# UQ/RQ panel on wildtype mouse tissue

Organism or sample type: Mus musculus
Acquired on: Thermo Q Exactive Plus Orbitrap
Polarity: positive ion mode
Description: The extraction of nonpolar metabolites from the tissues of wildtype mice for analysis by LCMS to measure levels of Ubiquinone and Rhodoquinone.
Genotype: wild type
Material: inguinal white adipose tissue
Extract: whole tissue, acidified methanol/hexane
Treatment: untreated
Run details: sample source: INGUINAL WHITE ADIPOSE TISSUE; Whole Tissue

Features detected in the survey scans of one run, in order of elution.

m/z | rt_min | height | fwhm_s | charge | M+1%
877.7 | 8.78 | 1.6e4 | 2 | - | -
797.6 | 8.78 | 1.4e4 | 2 | - | -
646.8 | 8.78 | 1.0e4 | 1 | - | -
668.6 | 8.79 | 2.5e4 | 1 | - | -
787.6 | 8.79 | 2.0e4 | 10 | - | -
629.5 | 8.79 | 1.9e4 | 5 | - | -
699.4 | 8.79 | 1.1e4 | 16 | - | -
628.5 | 8.79 | 2.4e4 | 6 | - | -
714.7 | 8.79 | 1.0e4 | 2 | - | -
795.6 | 8.79 | 8.8e3 | 2 | - | -
610.6 | 8.79 | 2.3e4 | 1 | - | -
644.5 | 8.79 | 2.3e4 | 2 | - | -
903.7 | 8.79 | 1.5e4 | 2 | - | -
696.7 | 8.80 | 2.2e4 | 1 | - | -
646.8 | 8.80 | 1.1e4 | 1 | - | -
943.7 | 8.80 | 1.9e4 | 2 | - | -
659.5 | 8.80 | 1.4e4 | 2 | - | -
829.6 | 8.80 | 1.3e4 | 2 | - | -
771.6 | 8.80 | 1.0e4 | 3 | - | -
610.2 | 8.81 | 8.8e3 | 2 | - | -
613.6 | 8.81 | 3.1e4 | 3 | - | -
638.6 | 8.81 | 2.2e4 | 2 | - | -
696.6 | 8.81 | 2.1e4 | 1 | - | -
658.6 | 8.81 | 1.5e4 | 1 | - | -
661.5 | 8.81 | 1.4e4 | 6 | - | -
646.7 | 8.81 | 1.0e4 | 1 | - | -
797.6 | 8.81 | 1.8e4 | 14 | - | -
657.5 | 8.81 | 1.6e4 | 1 | - | -
601.5 | 8.81 | 1.6e4 | 2 | 1 | 45
904.7 | 8.81 | 1.5e4 | 1 | - | -
774.6 | 8.81 | 1.4e4 | 1 | - | -
817.6 | 8.81 | 1.2e4 | 3 | - | -
656.5 | 8.81 | 9.0e3 | 1 | - | -
687.4 | 8.81 | 1.1e4 | 2 | - | -
771.6 | 8.81 | 9.2e3 | 2 | - | -
610.6 | 8.82 | 2.3e4 | 2 | - | -
829.6 | 8.82 | 1.3e4 | 2 | - | -
633.6 | 8.82 | 9.6e3 | 4 | - | -
716.6 | 8.82 | 1.6e4 | 58 | - | -
900.8 | 8.82 | 1.4e4 | 5 | - | -
